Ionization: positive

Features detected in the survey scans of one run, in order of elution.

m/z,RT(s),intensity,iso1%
112.963,539,1.1e1,-
146.971,539,7.1e0,-
100.510,540,3.1e1,-
119.054,540,6.5e0,-
187.994,540,5.1e0,-
101.066,540,1.2e1,-
101.502,540,5.1e0,-
111.521,541,2.8e1,-
172.974,542,2.2e1,-
419.216,542,5.4e1,-
184.987,543,5.8e1,-
128.952,543,3.7e1,-
105.072,545,5.9e1,-
321.026,545,9.1e0,-
101.044,545,8.8e0,-
147.974,546,1.4e1,-
129.056,546,8.1e0,-
256.922,546,7.5e0,-
404.205,546,7.1e1,-
112.963,546,1.0e1,-
385.163,546,4.7e0,-
267.119,547,4.1e1,-
100.508,547,3.5e1,-
130.012,547,1.2e1,-
169.980,548,2.2e1,-
119.057,548,1.0e1,-
487.082,549,3.5e1,-
113.012,549,1.4e1,-
113.967,550,4.9e1,-
141.961,550,8.1e1,-
128.955,550,5.3e1,-
222.053,550,2.1e1,-
125.978,551,1.2e1,-
110.522,551,1.2e1,-
114.992,551,8.1e0,-
153.956,553,5.4e0,-
143.963,553,2.9e1,-
101.081,554,1.0e1,-
111.523,555,2.8e1,-
221.048,556,6.1e0,-
258.883,556,3.0e1,-
184.988,557,5.2e1,-
139.027,557,1.2e1,-
185.988,557,1.2e1,-
113.010,558,1.8e1,-
176.960,558,7.2e0,-
494.797,558,8.1e0,-
171.995,559,3.2e1,-
140.955,559,1.0e1,-
131.981,559,4.1e0,-
154.993,559,3.2e1,-
286.897,559,1.3e1,-
165.059,559,4.1e0,-
109.027,559,4.1e0,-
156.970,560,2.9e1,-
112.515,560,1.3e1,-
153.987,561,1.5e1,-
183.979,561,6.1e0,-
110.512,561,9.9e0,-
128.958,562,5.1e1,-
147.966,562,1.3e1,-
256.893,563,1.3e1,-
182.987,564,3.5e1,-
171.989,564,2.3e1,-
148.976,564,9.1e0,-
111.477,564,5.8e0,-
125.967,565,6.1e0,-
130.013,565,1.7e1,-
184.986,566,5.9e1,-
154.995,567,2.6e1,-
147.964,568,1.4e1,-
114.015,568,5.1e0,-
128.956,570,4.6e1,-
139.024,572,1.2e1,-
144.989,572,9.0e0,-
303.893,574,2.7e1,-
115.977,574,1.1e1,-
101.077,575,1.1e1,-
169.981,575,2.1e1,-
102.091,575,5.1e0,-
172.977,577,2.6e1,-
260.892,578,1.1e1,-
101.012,578,8.1e0,-
111.520,579,2.7e1,-
304.884,579,1.1e1,-
112.955,579,1.4e1,-
184.990,580,6.0e1,-
102.017,580,1.0e1,-
156.978,580,3.3e1,-
128.949,580,3.0e1,-
159.965,580,2.4e1,-
101.067,580,1.6e1,-
114.971,580,1.5e1,-
187.952,580,6.2e0,-
153.946,581,4.1e0,-
102.028,582,1.4e1,-
113.969,583,4.7e1,-
129.043,583,1.1e1,-
275.884,583,1.0e1,-
100.511,583,3.2e1,-
117.923,583,4.1e0,-
139.985,584,2.0e1,-
102.507,584,4.1e0,-
101.065,584,1.4e1,-
117.949,584,7.1e0,-
113.964,585,3.6e1,-
165.987,585,1.8e1,-
128.955,587,5.1e1,-
131.968,587,6.1e0,-
153.984,587,2.4e1,-
159.971,587,2.3e1,-
143.957,588,2.2e1,-
275.902,588,1.1e1,-
202.977,588,5.2e0,-
101.507,588,1.1e1,-
119.058,588,6.1e0,-
128.971,589,2.1e1,-
130.008,589,1.6e1,-
140.953,589,1.3e1,-
102.038,590,8.3e0,-
126.974,590,1.2e1,-
100.020,590,8.6e0,-
141.963,591,7.9e1,-
165.980,591,1.3e1,-
145.934,591,1.1e1,-
303.877,593,1.6e1,-
145.950,593,2.2e1,-
110.515,593,1.2e1,-
242.875,594,6.5e0,-
127.957,594,4.1e0,-
139.028,594,2.0e1,-
143.958,595,3.4e1,-
154.991,596,2.9e1,-
114.973,596,1.1e1,-
144.992,596,8.1e0,-
166.955,596,4.1e0,-
141.964,597,7.3e1,-
184.977,597,4.7e1,-
113.966,598,5.2e1,-
111.522,598,3.9e1,-
100.510,598,3.3e1,-
182.984,599,3.9e1,-
494.273,599,5.1e0,-
156.973,600,2.7e1,-
201.012,600,1.6e1,-
125.966,600,6.1e0,-
111.968,600,1.3e1,-
109.513,600,6.1e0,-
161.021,600,5.1e0,-
143.962,601,3.2e1,-
236.933,601,1.3e1,-
154.996,602,3.0e1,-
102.039,602,9.1e0,-
112.950,602,8.0e0,-
115.991,602,6.1e0,-
159.963,603,2.2e1,-
100.013,603,1.3e1,-
284.897,603,9.1e0,-
188.980,603,6.6e0,-
149.953,604,2.3e1,-
145.944,604,1.9e1,-
160.970,604,9.1e0,-
101.015,604,8.1e0,-
148.971,605,1.1e1,-
110.020,606,7.1e1,-
126.964,606,8.9e0,-
179.002,606,6.1e0,-
202.963,606,6.1e0,-
111.524,606,3.6e1,-
139.033,606,1.1e1,-
265.876,606,3.0e0,-
113.014,607,2.7e1,-
101.072,607,2.0e1,-
114.016,607,7.6e0,-
184.988,607,6.5e1,-
172.982,607,2.3e1,-
258.893,608,2.4e1,-
127.979,608,4.1e0,-
128.957,609,3.9e1,-
156.963,609,1.9e1,-
110.020,609,7.4e1,-
110.524,609,1.0e1,-
119.074,610,4.5e0,-
141.962,610,7.0e1,-
171.997,611,3.0e1,-
112.522,611,2.6e1,-
139.025,612,1.9e1,-
103.960,612,2.3e0,-
100.014,612,1.3e1,-
119.055,613,6.1e0,-
128.956,613,3.7e1,-
353.260,613,2.5e1,-
158.002,614,2.0e1,-
354.278,614,7.1e0,-
158.012,615,3.9e1,-
871.518,615,3.0e0,-
241.885,616,4.1e1,-
140.005,616,1.9e1,-
125.960,616,7.1e0,-
313.934,616,6.1e0,-
170.989,616,5.1e0,-
141.965,617,7.8e1,-
101.073,617,1.2e1,-
141.004,618,1.0e1,-
184.988,618,7.6e1,-
111.115,618,6.1e0,-
241.888,619,4.4e1,-
236.937,619,1.3e1,-
145.948,619,1.8e1,-
114.970,619,8.1e0,-
140.966,621,1.7e1,-
110.519,621,8.6e0,-
129.039,621,8.1e0,-
109.513,621,6.2e0,-
241.886,622,5.1e1,-
199.992,622,1.5e1,-
102.095,622,6.1e0,-
111.523,622,4.5e1,-
408.817,623,7.1e0,-
113.017,624,3.0e1,-
184.989,624,6.6e1,-
101.079,624,1.9e1,-
494.810,624,8.1e0,-
100.010,625,1.1e1,-
185.979,625,8.5e0,-
114.989,625,5.2e0,-
129.038,626,6.2e0,-
112.516,626,2.4e1,-
115.963,627,1.3e1,-
101.016,627,5.1e0,-
100.508,628,4.1e1,-
699.342,629,2.6e1,-
154.981,629,2.5e1,-
172.985,629,1.9e1,-
140.988,629,1.9e1,-
303.881,629,1.6e1,-
283.908,629,6.1e0,-
184.984,630,6.6e1,-
101.064,630,1.2e1,-
100.009,630,1.1e1,-
114.971,630,8.1e0,-
126.974,630,1.1e1,-
214.154,631,5.1e0,-
102.032,631,1.3e1,-
313.887,632,8.1e0,-
274.891,632,1.1e1,-
142.962,632,1.0e1,-
107.072,633,4.1e0,-
160.986,633,7.1e0,-
109.026,633,6.1e0,-
185.992,634,1.2e1,-
112.515,634,2.1e1,-
282.921,634,1.8e1,-
128.956,635,3.6e1,-
113.018,635,2.3e1,-
141.963,637,8.3e1,-
102.031,637,1.6e1,-
110.519,637,8.7e0,-
130.006,638,1.0e1,-
158.004,638,2.2e1,-
100.512,639,4.1e1,-
124.966,639,7.3e0,-
114.027,639,9.1e0,-
101.510,640,1.0e1,-
137.961,640,7.1e0,-
156.972,640,2.4e1,-
101.014,640,8.9e0,-
119.064,640,4.1e0,-
110.018,641,7.2e1,-
284.907,641,1.3e1,-
187.968,642,1.9e1,-
125.968,642,1.1e1,-
112.518,643,2.9e1,-
143.960,644,4.7e1,-
157.999,644,2.3e1,-
101.505,645,8.1e0,-
153.968,645,1.1e1,-
130.004,646,1.5e1,-
282.915,646,1.5e1,-
113.967,646,5.0e1,-
147.986,646,7.1e0,-
245.916,647,3.0e0,-
110.517,647,1.2e1,-
101.040,647,8.6e0,-
176.979,647,7.1e0,-
130.010,648,1.2e1,-
391.336,648,4.1e0,-
182.986,648,5.5e1,-
101.067,649,2.3e1,-
257.902,649,7.1e0,-
213.903,649,5.1e0,-
115.965,649,1.4e1,-
100.006,649,8.4e0,-
111.979,650,2.3e1,-
285.065,650,6.1e0,-
110.510,650,3.0e0,-
111.523,651,4.7e1,-
201.012,651,1.8e1,-
100.511,652,3.9e1,-
113.020,652,2.9e1,-
245.871,652,7.0e0,-
101.509,652,5.1e0,-
518.357,653,1.9e1,-
115.958,653,1.0e1,-
141.960,654,8.0e1,-
112.518,654,2.8e1,-
308.878,654,4.1e0,-
156.978,654,2.0e1,-
100.508,655,3.3e1,-
157.995,655,1.6e1,-
112.959,655,1.1e1,-
143.963,657,3.8e1,-
109.525,657,1.0e1,-
432.906,658,4.1e0,-
155.019,659,1.2e1,-
213.909,659,7.5e0,-
234.965,659,4.1e0,-
149.937,660,7.1e0,-
241.887,661,5.5e1,-
111.526,661,4.4e1,-
159.962,661,1.9e1,-
100.507,661,3.8e1,-
113.007,661,1.3e1,-
154.957,662,7.7e0,-
139.036,662,1.1e1,-
111.942,662,6.1e0,-
143.965,663,4.0e1,-
110.520,663,1.1e1,-
101.507,663,6.1e0,-
201.959,663,3.0e0,-
139.983,664,3.4e1,-
184.982,665,6.9e1,-
102.028,665,1.1e1,-
176.986,665,1.0e1,-
202.992,665,7.1e0,-
130.971,665,7.6e1,-
111.525,666,4.4e1,-
129.056,666,9.4e0,-
169.977,666,1.2e1,-
110.517,666,9.1e0,-
113.965,667,5.5e1,-
102.507,667,5.1e0,-
181.998,668,6.1e0,-
157.999,668,2.2e1,-
112.957,668,7.1e0,-
112.520,669,2.7e1,-
520.322,669,2.5e1,-
113.968,669,3.9e1,-
145.943,669,1.4e1,-
149.970,669,1.3e1,-
170.001,669,1.1e1,-
183.981,669,1.1e1,-
114.017,669,1.0e1,-
109.527,669,7.1e0,-
151.972,669,5.1e0,-
130.009,670,8.1e0,-
100.509,670,4.5e1,-
130.968,671,5.9e1,-
128.952,671,3.0e1,-
171.992,671,1.7e1,-
142.994,671,1.1e1,-
119.053,672,6.1e0,-
101.077,673,1.9e1,-
224.991,673,5.3e0,-
110.020,673,8.2e1,-
100.012,674,1.6e1,-
286.151,674,7.1e0,-
153.005,674,5.1e0,-
291.191,674,4.1e0,-
241.886,675,4.8e1,-
115.968,675,1.7e1,-
111.522,675,5.3e1,-
112.528,676,1.6e1,-
357.251,676,3.0e0,-
110.019,676,7.6e1,-
149.953,676,1.9e1,-
129.051,676,9.1e0,-
187.966,677,1.3e1,-
144.984,677,1.3e1,-
126.964,677,6.1e0,-
142.962,678,1.2e1,-
256.907,678,9.7e0,-
148.968,678,7.1e0,-
200.993,678,7.0e0,-
249.936,678,4.1e0,-
113.965,678,5.1e1,-
109.018,678,7.1e0,-
147.051,678,4.1e0,-
172.971,679,1.5e1,-
156.975,680,2.4e1,-
142.988,680,2.0e1,-
201.013,680,1.3e1,-
267.892,680,4.1e0,-
141.006,681,1.9e1,-
143.056,681,6.1e0,-
130.973,682,5.6e1,-
141.963,683,7.9e1,-
112.424,683,3.0e0,-
303.890,683,2.0e1,-
146.974,683,9.1e0,-
